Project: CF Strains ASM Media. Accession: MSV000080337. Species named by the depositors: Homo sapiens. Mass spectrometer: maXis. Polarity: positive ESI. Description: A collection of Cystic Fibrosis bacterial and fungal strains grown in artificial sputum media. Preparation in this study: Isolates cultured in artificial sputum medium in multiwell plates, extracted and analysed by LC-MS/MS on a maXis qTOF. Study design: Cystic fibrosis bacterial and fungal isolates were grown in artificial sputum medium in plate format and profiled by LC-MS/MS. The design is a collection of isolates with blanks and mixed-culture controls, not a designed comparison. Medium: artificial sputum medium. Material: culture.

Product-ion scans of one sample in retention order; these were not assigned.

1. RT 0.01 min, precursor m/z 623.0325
MZ: 351.960, y: 231
MZ: 393.975, y: 215
MZ: 413.973, y: 248
MZ: 415.971, y: 290
MZ: 475.986, y: 335
MZ: 476.992, y: 207
MZ: 477.992, y: 311
MZ: 540.008, y: 951
MZ: 558.016, y: 321
MZ: 623.028, y: 1000

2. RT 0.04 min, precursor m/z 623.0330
MZ: 351.960, y: 174
MZ: 353.956, y: 140
MZ: 393.966, y: 212
MZ: 413.977, y: 186
MZ: 415.972, y: 288
MZ: 475.991, y: 235
MZ: 477.986, y: 349
MZ: 540.006, y: 675
MZ: 558.016, y: 282
MZ: 623.032, y: 1000

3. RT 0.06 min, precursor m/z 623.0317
MZ: 331.950, y: 163
MZ: 393.973, y: 348
MZ: 455.988, y: 209
MZ: 475.995, y: 404
MZ: 477.991, y: 479
MZ: 479.000, y: 198
MZ: 493.994, y: 168
MZ: 540.006, y: 940
MZ: 558.019, y: 438
MZ: 623.029, y: 1000

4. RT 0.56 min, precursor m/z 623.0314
MZ: 288.929, y: 199
MZ: 291.940, y: 171
MZ: 413.981, y: 250
MZ: 415.973, y: 196
MZ: 455.989, y: 360
MZ: 475.998, y: 281
MZ: 477.990, y: 409
MZ: 540.002, y: 1000
MZ: 558.017, y: 210
MZ: 623.032, y: 983

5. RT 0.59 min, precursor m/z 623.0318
MZ: 291.941, y: 194
MZ: 311.946, y: 190
MZ: 393.974, y: 314
MZ: 455.984, y: 420
MZ: 457.986, y: 188
MZ: 476.000, y: 312
MZ: 477.989, y: 255
MZ: 540.008, y: 783
MZ: 558.017, y: 401
MZ: 623.033, y: 1000

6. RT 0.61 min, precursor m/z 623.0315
MZ: 353.957, y: 207
MZ: 371.980, y: 263
MZ: 393.975, y: 412
MZ: 415.969, y: 259
MZ: 455.985, y: 281
MZ: 475.995, y: 387
MZ: 477.988, y: 559
MZ: 540.005, y: 967
MZ: 558.021, y: 395
MZ: 623.032, y: 1000

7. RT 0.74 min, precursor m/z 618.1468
MZ: 324.038, y: 327
MZ: 360.060, y: 249
MZ: 386.038, y: 352
MZ: 399.107, y: 274
MZ: 462.136, y: 557
MZ: 475.993, y: 238
MZ: 477.989, y: 396
MZ: 540.007, y: 1000
MZ: 554.133, y: 319
MZ: 558.013, y: 333

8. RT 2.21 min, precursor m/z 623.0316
MZ: 123.990, y: 173
MZ: 393.971, y: 254
MZ: 413.980, y: 298
MZ: 455.992, y: 181
MZ: 476.995, y: 213
MZ: 477.989, y: 241
MZ: 540.005, y: 1000
MZ: 541.006, y: 166
MZ: 558.017, y: 339
MZ: 623.028, y: 936

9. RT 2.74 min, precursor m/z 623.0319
MZ: 246.984, y: 175
MZ: 269.941, y: 228
MZ: 333.946, y: 219
MZ: 393.979, y: 200
MZ: 413.976, y: 182
MZ: 475.995, y: 219
MZ: 477.987, y: 652
MZ: 540.009, y: 484
MZ: 558.013, y: 524
MZ: 623.034, y: 1000

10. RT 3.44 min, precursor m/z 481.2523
MZ: 139.033, y: 150
MZ: 199.091, y: 174
MZ: 244.128, y: 139
MZ: 247.128, y: 137
MZ: 252.120, y: 1000
MZ: 253.057, y: 139
MZ: 253.125, y: 196
MZ: 281.192, y: 139
MZ: 324.002, y: 135
MZ: 376.699, y: 150

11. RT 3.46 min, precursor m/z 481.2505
MZ: 46.958, y: 161
MZ: 139.037, y: 235
MZ: 182.100, y: 159
MZ: 228.061, y: 166
MZ: 241.134, y: 159
MZ: 252.120, y: 1000
MZ: 253.123, y: 226
MZ: 254.128, y: 249
MZ: 259.085, y: 159
MZ: 326.041, y: 161

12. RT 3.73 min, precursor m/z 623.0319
MZ: 120.086, y: 182
MZ: 331.954, y: 224
MZ: 413.239, y: 187
MZ: 413.979, y: 217
MZ: 475.993, y: 201
MZ: 477.989, y: 517
MZ: 540.007, y: 1000
MZ: 558.020, y: 614
MZ: 558.099, y: 175
MZ: 623.031, y: 795

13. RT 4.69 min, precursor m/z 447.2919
MZ: 123.082, y: 221
MZ: 130.998, y: 131
MZ: 146.099, y: 93
MZ: 187.094, y: 96
MZ: 228.982, y: 95
MZ: 230.100, y: 127
MZ: 246.991, y: 116
MZ: 290.864, y: 98
MZ: 445.278, y: 96
MZ: 447.295, y: 1000

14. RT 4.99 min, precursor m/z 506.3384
MZ: 185.076, y: 633
MZ: 258.919, y: 450
MZ: 279.136, y: 578
MZ: 303.169, y: 486
MZ: 351.248, y: 532
MZ: 353.069, y: 679
MZ: 356.990, y: 505
MZ: 402.134, y: 532
MZ: 415.281, y: 551
MZ: 506.345, y: 1000

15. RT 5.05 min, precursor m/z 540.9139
MZ: 153.003, y: 250
MZ: 210.069, y: 465
MZ: 352.946, y: 499
MZ: 354.945, y: 512
MZ: 355.957, y: 133
MZ: 379.030, y: 691
MZ: 380.040, y: 174
MZ: 381.030, y: 1000
MZ: 382.033, y: 248
MZ: 540.914, y: 235

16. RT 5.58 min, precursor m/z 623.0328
MZ: 169.102, y: 174
MZ: 244.026, y: 167
MZ: 413.979, y: 363
MZ: 415.973, y: 171
MZ: 455.996, y: 158
MZ: 477.985, y: 224
MZ: 540.007, y: 666
MZ: 558.021, y: 356
MZ: 621.421, y: 941
MZ: 623.034, y: 1000

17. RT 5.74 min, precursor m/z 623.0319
MZ: 264.278, y: 129
MZ: 393.969, y: 186
MZ: 413.979, y: 213
MZ: 455.985, y: 146
MZ: 475.992, y: 196
MZ: 477.988, y: 203
MZ: 540.006, y: 1000
MZ: 558.014, y: 241
MZ: 619.399, y: 141
MZ: 623.035, y: 756

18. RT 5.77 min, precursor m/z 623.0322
MZ: 123.997, y: 213
MZ: 282.273, y: 299
MZ: 301.137, y: 210
MZ: 357.215, y: 191
MZ: 413.971, y: 285
MZ: 475.988, y: 197
MZ: 477.991, y: 474
MZ: 540.005, y: 651
MZ: 558.011, y: 199
MZ: 623.030, y: 1000

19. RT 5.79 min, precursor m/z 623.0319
MZ: 274.944, y: 206
MZ: 282.281, y: 314
MZ: 393.964, y: 192
MZ: 413.978, y: 450
MZ: 415.976, y: 420
MZ: 477.996, y: 464
MZ: 540.004, y: 843
MZ: 541.006, y: 206
MZ: 558.014, y: 506
MZ: 623.034, y: 1000

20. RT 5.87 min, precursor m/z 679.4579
MZ: 164.932, y: 118
MZ: 256.980, y: 127
MZ: 384.871, y: 118
MZ: 404.893, y: 138
MZ: 428.779, y: 133
MZ: 444.798, y: 151
MZ: 515.004, y: 151
MZ: 578.489, y: 133
MZ: 622.011, y: 129
MZ: 679.462, y: 1000

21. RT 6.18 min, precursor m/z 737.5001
MZ: 190.036, y: 85
MZ: 233.174, y: 112
MZ: 269.122, y: 80
MZ: 437.192, y: 170
MZ: 438.202, y: 106
MZ: 496.243, y: 156
MZ: 641.220, y: 84
MZ: 695.985, y: 81
MZ: 705.187, y: 84
MZ: 737.500, y: 1000

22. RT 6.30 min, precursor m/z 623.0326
MZ: 125.992, y: 210
MZ: 331.958, y: 230
MZ: 393.975, y: 414
MZ: 413.985, y: 246
MZ: 455.989, y: 307
MZ: 475.991, y: 319
MZ: 477.989, y: 349
MZ: 540.006, y: 1000
MZ: 558.014, y: 196
MZ: 623.033, y: 868

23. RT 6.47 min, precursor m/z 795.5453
MZ: 80.948, y: 153
MZ: 184.076, y: 148
MZ: 243.988, y: 148
MZ: 347.225, y: 156
MZ: 372.175, y: 165
MZ: 373.162, y: 156
MZ: 470.278, y: 163
MZ: 543.242, y: 163
MZ: 721.006, y: 146
MZ: 795.543, y: 1000

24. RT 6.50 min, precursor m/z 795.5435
MZ: 117.091, y: 129
MZ: 176.141, y: 150
MZ: 325.278, y: 136
MZ: 371.174, y: 145
MZ: 437.217, y: 120
MZ: 488.279, y: 152
MZ: 510.253, y: 220
MZ: 606.566, y: 138
MZ: 773.075, y: 113
MZ: 795.544, y: 1000

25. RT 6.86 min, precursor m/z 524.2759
MZ: 124.999, y: 114
MZ: 167.981, y: 117
MZ: 184.071, y: 1000
MZ: 184.147, y: 114
MZ: 210.007, y: 111
MZ: 295.216, y: 101
MZ: 310.299, y: 99
MZ: 339.293, y: 125
MZ: 463.230, y: 225
MZ: 464.270, y: 112

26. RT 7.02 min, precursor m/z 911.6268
MZ: 104.109, y: 239
MZ: 115.074, y: 201
MZ: 117.090, y: 204
MZ: 122.941, y: 194
MZ: 281.266, y: 178
MZ: 485.219, y: 178
MZ: 588.143, y: 162
MZ: 591.271, y: 166
MZ: 877.697, y: 188
MZ: 911.624, y: 1000

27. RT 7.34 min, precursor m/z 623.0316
MZ: 97.064, y: 315
MZ: 183.982, y: 247
MZ: 184.074, y: 309
MZ: 476.009, y: 251
MZ: 477.993, y: 492
MZ: 478.981, y: 261
MZ: 526.289, y: 434
MZ: 540.007, y: 1000
MZ: 558.025, y: 417
MZ: 623.033, y: 892

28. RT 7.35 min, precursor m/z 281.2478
MZ: 65.039, y: 135
MZ: 93.057, y: 123
MZ: 107.085, y: 123
MZ: 121.026, y: 112
MZ: 122.028, y: 104
MZ: 149.024, y: 1000
MZ: 150.030, y: 260
MZ: 190.963, y: 152
MZ: 228.984, y: 123
MZ: 249.019, y: 127

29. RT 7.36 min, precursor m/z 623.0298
MZ: 136.076, y: 252
MZ: 247.933, y: 245
MZ: 295.234, y: 245
MZ: 333.958, y: 252
MZ: 413.979, y: 248
MZ: 459.145, y: 255
MZ: 477.985, y: 366
MZ: 540.007, y: 1000
MZ: 541.009, y: 239
MZ: 623.026, y: 938

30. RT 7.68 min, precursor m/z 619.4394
MZ: 186.963, y: 240
MZ: 204.087, y: 321
MZ: 254.929, y: 213
MZ: 269.936, y: 226
MZ: 274.929, y: 233
MZ: 290.923, y: 223
MZ: 393.977, y: 497
MZ: 540.008, y: 1000
MZ: 541.005, y: 240
MZ: 619.438, y: 655

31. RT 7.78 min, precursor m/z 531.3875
MZ: 135.113, y: 123
MZ: 150.120, y: 178
MZ: 167.898, y: 156
MZ: 198.111, y: 142
MZ: 220.131, y: 123
MZ: 301.145, y: 154
MZ: 415.291, y: 130
MZ: 470.093, y: 123
MZ: 486.315, y: 123
MZ: 531.389, y: 1000

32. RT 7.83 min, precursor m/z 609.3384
MZ: 75.063, y: 108
MZ: 85.102, y: 98
MZ: 86.097, y: 95
MZ: 146.092, y: 91
MZ: 184.073, y: 154
MZ: 256.191, y: 94
MZ: 277.104, y: 89
MZ: 404.150, y: 82
MZ: 568.782, y: 88
MZ: 609.340, y: 1000

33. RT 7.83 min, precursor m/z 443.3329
MZ: 128.108, y: 160
MZ: 136.120, y: 120
MZ: 215.172, y: 158
MZ: 256.124, y: 118
MZ: 283.271, y: 199
MZ: 307.933, y: 153
MZ: 323.254, y: 125
MZ: 326.311, y: 114
MZ: 341.318, y: 114
MZ: 443.334, y: 1000

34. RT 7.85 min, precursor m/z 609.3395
MZ: 87.046, y: 130
MZ: 89.056, y: 140
MZ: 178.126, y: 140
MZ: 265.174, y: 146
MZ: 273.187, y: 130
MZ: 308.970, y: 119
MZ: 379.289, y: 125
MZ: 414.166, y: 125
MZ: 570.395, y: 121
MZ: 609.337, y: 1000

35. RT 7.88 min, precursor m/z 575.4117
MZ: 166.138, y: 118
MZ: 295.295, y: 161
MZ: 298.106, y: 154
MZ: 300.297, y: 142
MZ: 348.326, y: 135
MZ: 369.328, y: 135
MZ: 371.260, y: 213
MZ: 448.335, y: 175
MZ: 528.321, y: 147
MZ: 575.411, y: 1000

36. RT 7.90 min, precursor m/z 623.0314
MZ: 184.076, y: 410
MZ: 236.914, y: 280
MZ: 264.262, y: 604
MZ: 352.938, y: 280
MZ: 393.969, y: 302
MZ: 455.985, y: 407
MZ: 477.986, y: 392
MZ: 540.006, y: 1000
MZ: 558.021, y: 317
MZ: 623.034, y: 910

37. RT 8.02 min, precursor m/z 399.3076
MZ: 115.055, y: 103
MZ: 145.099, y: 113
MZ: 184.073, y: 177
MZ: 188.060, y: 121
MZ: 202.107, y: 115
MZ: 213.949, y: 103
MZ: 264.278, y: 101
MZ: 281.206, y: 103
MZ: 350.370, y: 117
MZ: 399.310, y: 1000

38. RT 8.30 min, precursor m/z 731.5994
MZ: 100.858, y: 78
MZ: 136.061, y: 73
MZ: 184.074, y: 1000
MZ: 185.077, y: 152
MZ: 250.169, y: 85
MZ: 258.107, y: 88
MZ: 419.234, y: 153
MZ: 589.525, y: 135
MZ: 591.536, y: 239
MZ: 592.549, y: 89

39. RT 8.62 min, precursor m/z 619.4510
MZ: 117.089, y: 1000
MZ: 137.058, y: 421
MZ: 175.129, y: 453
MZ: 264.261, y: 705
MZ: 283.260, y: 384
MZ: 394.205, y: 434
MZ: 477.355, y: 805
MZ: 478.362, y: 472
MZ: 602.417, y: 440
MZ: 617.509, y: 579

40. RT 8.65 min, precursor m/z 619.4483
MZ: 117.091, y: 1000
MZ: 175.134, y: 285
MZ: 264.265, y: 435
MZ: 269.154, y: 329
MZ: 321.242, y: 304
MZ: 325.295, y: 319
MZ: 337.267, y: 290
MZ: 477.369, y: 324
MZ: 478.358, y: 309
MZ: 617.479, y: 300

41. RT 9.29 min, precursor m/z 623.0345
MZ: 264.267, y: 909
MZ: 265.271, y: 422
MZ: 310.997, y: 452
MZ: 455.986, y: 735
MZ: 457.982, y: 509
MZ: 477.989, y: 722
MZ: 478.985, y: 457
MZ: 540.008, y: 983
MZ: 559.297, y: 335
MZ: 623.033, y: 1000

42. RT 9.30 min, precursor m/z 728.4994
MZ: 184.075, y: 471
MZ: 235.171, y: 182
MZ: 291.231, y: 168
MZ: 386.242, y: 172
MZ: 449.291, y: 160
MZ: 589.519, y: 281
MZ: 591.527, y: 227
MZ: 685.436, y: 1000
MZ: 686.442, y: 533
MZ: 687.443, y: 162

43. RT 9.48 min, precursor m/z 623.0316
MZ: 79.059, y: 222
MZ: 264.269, y: 1000
MZ: 395.018, y: 199
MZ: 415.971, y: 231
MZ: 475.990, y: 291
MZ: 496.018, y: 171
MZ: 540.010, y: 397
MZ: 558.017, y: 275
MZ: 559.020, y: 176
MZ: 623.035, y: 526

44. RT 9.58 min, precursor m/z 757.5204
MZ: 86.099, y: 34
MZ: 117.091, y: 72
MZ: 184.074, y: 1000
MZ: 185.074, y: 66
MZ: 186.121, y: 75
MZ: 233.173, y: 53
MZ: 244.167, y: 48
MZ: 291.215, y: 40
MZ: 661.603, y: 39
MZ: 757.529, y: 44

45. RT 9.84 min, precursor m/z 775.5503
MZ: 77.944, y: 246
MZ: 117.091, y: 1000
MZ: 175.133, y: 430
MZ: 184.073, y: 854
MZ: 186.127, y: 377
MZ: 225.054, y: 268
MZ: 233.180, y: 324
MZ: 273.187, y: 252
MZ: 632.552, y: 277
MZ: 772.622, y: 237

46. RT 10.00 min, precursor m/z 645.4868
MZ: 99.084, y: 169
MZ: 252.267, y: 138
MZ: 262.251, y: 291
MZ: 264.268, y: 387
MZ: 280.256, y: 200
MZ: 282.280, y: 218
MZ: 390.362, y: 138
MZ: 630.624, y: 149
MZ: 631.636, y: 136
MZ: 645.487, y: 1000

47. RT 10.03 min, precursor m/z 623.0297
MZ: 264.267, y: 959
MZ: 265.270, y: 382
MZ: 282.279, y: 473
MZ: 393.964, y: 581
MZ: 413.969, y: 389
MZ: 415.972, y: 301
MZ: 475.997, y: 517
MZ: 540.006, y: 723
MZ: 558.017, y: 426
MZ: 623.036, y: 1000

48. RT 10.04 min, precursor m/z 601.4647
MZ: 115.083, y: 95
MZ: 123.122, y: 108
MZ: 293.144, y: 83
MZ: 343.284, y: 64
MZ: 353.225, y: 94
MZ: 371.225, y: 116
MZ: 443.369, y: 71
MZ: 453.370, y: 66
MZ: 585.601, y: 69
MZ: 601.463, y: 1000

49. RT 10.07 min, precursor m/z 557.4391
MZ: 117.092, y: 82
MZ: 124.084, y: 96
MZ: 163.146, y: 85
MZ: 180.038, y: 88
MZ: 227.285, y: 108
MZ: 360.348, y: 81
MZ: 457.371, y: 84
MZ: 505.544, y: 89
MZ: 555.403, y: 87
MZ: 557.440, y: 1000

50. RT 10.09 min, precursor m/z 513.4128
MZ: 119.073, y: 44
MZ: 177.132, y: 38
MZ: 242.284, y: 37
MZ: 257.275, y: 37
MZ: 283.266, y: 39
MZ: 325.822, y: 40
MZ: 370.352, y: 38
MZ: 413.377, y: 45
MZ: 473.270, y: 37
MZ: 513.412, y: 1000

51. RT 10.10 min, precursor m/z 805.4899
MZ: 117.090, y: 520
MZ: 184.073, y: 733
MZ: 185.075, y: 225
MZ: 323.191, y: 225
MZ: 415.176, y: 1000
MZ: 417.179, y: 292
MZ: 471.236, y: 965
MZ: 472.246, y: 280
MZ: 527.301, y: 985
MZ: 731.418, y: 379

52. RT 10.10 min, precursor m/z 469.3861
MZ: 176.122, y: 56
MZ: 187.083, y: 35
MZ: 191.104, y: 38
MZ: 226.079, y: 33
MZ: 232.860, y: 38
MZ: 233.054, y: 33
MZ: 259.799, y: 39
MZ: 328.912, y: 33
MZ: 353.024, y: 33
MZ: 469.385, y: 1000

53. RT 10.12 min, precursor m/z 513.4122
MZ: 124.085, y: 90
MZ: 155.142, y: 108
MZ: 188.964, y: 81
MZ: 210.149, y: 75
MZ: 226.216, y: 73
MZ: 256.256, y: 95
MZ: 457.294, y: 77
MZ: 469.323, y: 80
MZ: 506.603, y: 76
MZ: 513.413, y: 1000

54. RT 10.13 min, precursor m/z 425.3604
MZ: 112.020, y: 42
MZ: 131.167, y: 42
MZ: 143.088, y: 58
MZ: 149.096, y: 42
MZ: 175.219, y: 51
MZ: 189.158, y: 56
MZ: 197.074, y: 55
MZ: 369.362, y: 51
MZ: 381.343, y: 51
MZ: 425.360, y: 1000

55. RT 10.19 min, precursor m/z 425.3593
MZ: 151.147, y: 62
MZ: 202.899, y: 56
MZ: 243.219, y: 57
MZ: 292.300, y: 59
MZ: 356.179, y: 57
MZ: 407.291, y: 189
MZ: 408.309, y: 59
MZ: 423.325, y: 1000
MZ: 423.392, y: 67
MZ: 425.356, y: 266

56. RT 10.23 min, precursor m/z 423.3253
MZ: 128.103, y: 66
MZ: 145.070, y: 74
MZ: 171.120, y: 84
MZ: 184.889, y: 67
MZ: 198.088, y: 65
MZ: 209.225, y: 72
MZ: 260.973, y: 65
MZ: 282.190, y: 80
MZ: 310.128, y: 82
MZ: 423.326, y: 1000

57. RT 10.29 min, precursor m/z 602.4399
MZ: 139.867, y: 122
MZ: 225.081, y: 117
MZ: 227.099, y: 140
MZ: 378.191, y: 154
MZ: 434.259, y: 124
MZ: 488.303, y: 154
MZ: 489.295, y: 110
MZ: 599.457, y: 117
MZ: 600.431, y: 163
MZ: 602.439, y: 1000

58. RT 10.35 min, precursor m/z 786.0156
MZ: 87.045, y: 309
MZ: 145.082, y: 236
MZ: 184.074, y: 1000
MZ: 200.122, y: 305
MZ: 203.127, y: 233
MZ: 233.176, y: 191
MZ: 258.161, y: 363
MZ: 605.547, y: 147
MZ: 782.578, y: 236
MZ: 783.567, y: 260

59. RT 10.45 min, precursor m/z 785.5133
MZ: 87.044, y: 372
MZ: 145.086, y: 146
MZ: 184.073, y: 1000
MZ: 200.123, y: 218
MZ: 229.139, y: 347
MZ: 261.166, y: 190
MZ: 266.156, y: 159
MZ: 723.500, y: 170
MZ: 782.569, y: 560
MZ: 785.519, y: 267

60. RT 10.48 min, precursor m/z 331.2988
MZ: 92.064, y: 169
MZ: 107.048, y: 131
MZ: 108.052, y: 149
MZ: 121.090, y: 191
MZ: 135.078, y: 160
MZ: 135.117, y: 127
MZ: 149.097, y: 158
MZ: 166.089, y: 142
MZ: 329.204, y: 131
MZ: 331.299, y: 1000
